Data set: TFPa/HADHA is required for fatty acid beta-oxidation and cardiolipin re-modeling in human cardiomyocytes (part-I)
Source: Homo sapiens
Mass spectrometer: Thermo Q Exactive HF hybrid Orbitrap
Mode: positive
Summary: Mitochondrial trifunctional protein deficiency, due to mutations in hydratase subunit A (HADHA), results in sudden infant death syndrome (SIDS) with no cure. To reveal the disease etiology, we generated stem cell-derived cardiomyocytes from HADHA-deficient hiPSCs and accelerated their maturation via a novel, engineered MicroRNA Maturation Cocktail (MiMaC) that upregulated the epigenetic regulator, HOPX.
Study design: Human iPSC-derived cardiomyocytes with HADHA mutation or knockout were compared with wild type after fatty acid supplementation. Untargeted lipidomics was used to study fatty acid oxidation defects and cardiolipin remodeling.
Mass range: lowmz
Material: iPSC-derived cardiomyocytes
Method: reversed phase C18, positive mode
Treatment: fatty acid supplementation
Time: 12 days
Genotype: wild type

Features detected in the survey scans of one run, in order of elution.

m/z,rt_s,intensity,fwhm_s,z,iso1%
990.7328,629,1.7e5,9,-,-
810.7551,630,3.7e5,5,1,56
1046.9114,630,1.9e5,4,1,95
279.1448,630,3.6e5,16,-,-
981.7875,631,7.5e5,5,-,-
836.7698,631,6.9e5,5,1,55
947.7454,631,5.3e5,7,-,-
213.2306,631,2.4e5,3,-,-
214.1087,631,2.0e5,3,-,-
338.3416,631,1.7e5,3,-,-
324.2167,632,1.2e6,17,1,22
135.0838,632,6.1e5,67,-,-
124.0869,632,3.6e5,18,-,-
480.3955,632,2.6e5,9,-,-
214.9543,632,2.6e5,3,-,-
968.8603,632,2.5e5,7,-,-
432.2380,632,1.8e5,15,-,-
929.8270,632,2.1e6,6,-,-
1011.9144,632,1.1e6,8,-,-
863.7886,632,3.4e5,7,1,28
949.7501,632,1.9e5,7,-,-
214.0800,633,1.4e6,13,-,-
180.1594,633,5.7e5,280,-,-
214.1463,633,2.1e5,10,-,-
214.1012,633,1.0e6,6,-,-
166.0975,633,2.3e5,8,-,-
368.2702,633,2.2e5,6,-,-
231.7071,633,2.1e5,4,-,-
1010.9107,633,1.5e6,6,-,-
982.8776,633,5.9e5,6,1,52
862.7856,633,5.5e5,6,-,-
1012.9180,633,4.6e5,4,-,-
130.1636,633,3.3e5,15,-,-
231.6999,633,3.2e5,6,-,-
710.7021,633,2.8e5,4,1,64
989.7296,633,2.6e5,6,-,-
969.8640,633,2.3e5,5,-,-
948.7487,634,3.1e5,6,-,-
224.2007,634,2.4e5,5,-,-
231.9509,634,2.3e5,5,-,-
663.4535,634,2.1e5,3,-,-
1022.9105,635,1.3e6,5,1,69
1036.9257,635,8.5e5,6,1,74
888.8009,635,4.1e5,5,-,-
832.7738,635,2.7e5,3,1,61
238.2039,635,2.2e5,3,-,-
884.8048,635,1.9e5,2,-,-
858.7900,635,3.8e5,5,1,52
279.1770,635,3.3e5,18,-,-
1008.8934,635,3.1e5,6,1,57
994.8753,635,1.9e5,2,-,-
225.2091,636,6.4e5,18,-,-
973.7622,636,3.1e5,5,1,78
464.3733,636,3.0e5,17,1,29
889.8048,636,3.0e5,7,-,-
158.1538,636,2.3e5,15,-,-
419.3152,636,1.9e5,3,-,-
371.2400,636,1.6e5,3,-,-
983.8033,637,8.7e5,5,1,60
317.1147,637,3.2e5,6,-,-
413.2660,637,1.5e6,6,1,25
436.3419,637,3.7e5,6,-,-
353.2516,637,2.6e5,4,-,-
213.2315,637,2.4e5,3,-,-
149.0304,637,2.3e5,10,-,-
239.2246,637,2.2e5,13,-,-
1048.9260,637,1.9e5,8,-,-
881.8802,637,1.7e5,4,-,-
214.0739,638,5.1e5,18,-,-
323.1965,638,4.5e5,16,1,18
216.9227,638,3.6e5,7,-,-
198.1766,638,2.8e5,4,-,-
214.0321,638,1.9e5,7,-,-
435.3217,638,1.9e5,5,-,-
130.1646,638,3.3e5,16,-,-
338.2325,639,5.7e5,17,-,-
913.7613,639,2.9e5,5,1,58
921.7303,639,2.5e5,4,-,-
149.0178,639,2.5e5,3,-,-
151.0274,639,2.3e5,5,-,-
227.2062,639,2.3e5,5,-,-
1062.9401,639,1.8e5,7,-,-
158.0305,639,1.8e5,6,-,-
1009.8172,639,1.7e5,3,-,-
135.0837,639,5.3e5,3,-,-
226.9513,639,3.0e5,14,-,-
149.0165,639,2.0e5,4,-,-
947.7453,639,3.7e5,4,1,79
210.3145,639,1.8e5,9,-,-
1011.9147,640,7.5e5,3,-,-
856.7779,640,6.6e5,2,1,83
214.1052,640,3.8e5,4,-,-
131.1561,640,2.5e5,4,-,-
983.8815,640,2.5e5,3,-,-
968.8596,640,2.1e5,3,-,-
217.9675,640,2.0e5,5,-,-
989.7293,640,1.7e5,3,-,-
887.7449,640,3.5e5,4,1,72
231.7001,640,2.8e5,5,-,-
861.7301,640,2.3e5,3,1,32
231.9510,640,2.1e5,3,-,-
166.0974,640,2.1e5,3,-,-
882.7941,641,1.9e6,3,1,77
831.7321,641,5.2e5,4,-,-
231.7069,641,2.0e5,4,-,-
214.1017,641,9.9e5,8,-,-
880.8293,641,4.3e5,2,-,-
142.9963,641,2.0e5,3,-,-
845.6988,642,2.1e5,3,-,-
908.8619,642,2.0e6,4,1,53
830.7290,642,1.8e6,5,-,-
908.8068,642,1.4e6,6,1,84
871.7149,642,7.2e5,5,-,-
206.1888,642,7.2e5,4,-,-
206.1948,642,4.5e5,3,-,-
881.8323,642,4.5e5,4,-,-
893.8360,642,4.0e5,2,-,-
913.6989,642,3.1e5,4,-,-
934.8251,642,2.9e5,3,-,-
915.8197,642,2.6e5,5,-,-
897.8570,642,2.4e5,3,-,-
663.4536,642,2.4e5,8,-,-
552.5071,642,7.9e5,3,-,-
206.4397,642,4.1e5,3,-,-
195.1573,643,3.6e5,3,-,-
213.2000,643,1.9e5,4,-,-
219.1962,644,2.3e6,5,-,-
551.5027,644,2.2e6,3,-,-
1004.8631,644,1.9e6,8,1,75
577.5180,644,1.8e6,5,1,40
906.8467,644,1.8e6,4,1,50
212.9432,644,1.6e6,4,-,-
212.6990,644,1.6e6,4,-,-
219.4470,644,1.4e6,5,-,-
219.2031,644,1.4e6,5,-,-
896.8543,644,1.1e6,4,-,-
212.9497,644,8.8e5,4,-,-
892.8305,644,8.2e5,3,-,-
219.4538,644,7.6e5,6,-,-
188.0546,644,6.4e5,64,-,-
891.8129,644,4.7e5,4,-,-
872.7174,644,4.3e5,3,-,-
940.8302,644,3.2e5,5,-,-
881.9233,644,2.5e5,3,-,-
186.0629,644,1.8e5,4,-,-
603.5347,644,7.4e5,5,-,-
949.8880,645,7.0e5,4,-,-
219.6981,645,4.2e5,5,-,-
975.9042,645,3.3e5,5,-,-
858.7483,645,3.0e5,6,-,-
214.0321,645,1.7e5,6,-,-
932.8616,645,1.1e6,6,1,81
217.0885,645,9.3e5,175,-,-
876.8799,645,7.8e5,3,-,-
897.7305,645,7.0e5,5,1,66
918.8456,645,6.1e5,4,-,-
212.0740,645,3.7e5,3,-,-
910.8222,646,1.7e6,6,1,70
225.6999,646,1.1e6,5,-,-
225.9508,646,7.1e5,5,-,-
923.7457,646,6.0e5,7,-,-
694.6495,646,4.6e5,4,-,-
939.7154,646,4.1e5,6,-,-
695.6528,646,4.0e5,3,-,-
917.8280,646,3.9e5,5,-,-
604.5382,646,1.6e5,3,-,-
986.9100,646,2.1e6,6,1,69
225.7070,646,6.1e5,5,-,-
1006.8700,646,5.7e5,6,-,-
225.9577,646,3.9e5,4,-,-
1030.8781,646,3.6e5,6,1,99
910.7791,646,2.7e5,5,-,-
158.0230,646,1.8e5,3,-,-
919.8485,647,2.6e5,3,-,-
214.1014,647,1.1e6,4,-,-
884.8064,648,1.9e6,5,1,63
958.8779,648,6.3e5,6,1,69
135.0837,648,6.1e5,7,-,-
988.9188,648,5.3e5,5,-,-
965.7305,648,5.2e5,4,1,58
724.7188,648,3.7e5,4,-,-
915.7758,648,2.6e5,4,1,65
940.7165,648,2.3e5,6,-,-
945.8664,648,2.2e5,4,-,-
575.5036,648,2.1e5,4,-,-
304.2080,648,3.5e5,3,-,-
228.2324,648,1.7e5,3,-,-
858.7909,649,1.9e6,5,1,61
886.8130,649,4.2e5,4,-,-
944.8618,649,4.2e5,7,-,-
889.7621,649,3.9e5,6,-,-
166.0975,649,2.2e5,5,-,-
158.1539,649,2.0e5,5,-,-
832.7753,649,7.0e5,4,1,50
720.6655,649,4.8e5,5,-,-
1009.8193,649,2.3e5,4,-,-
213.2300,649,1.8e5,4,-,-
925.7504,649,1.6e5,4,-,-
863.7465,650,4.2e5,4,1,68
983.8024,650,2.2e5,3,-,-
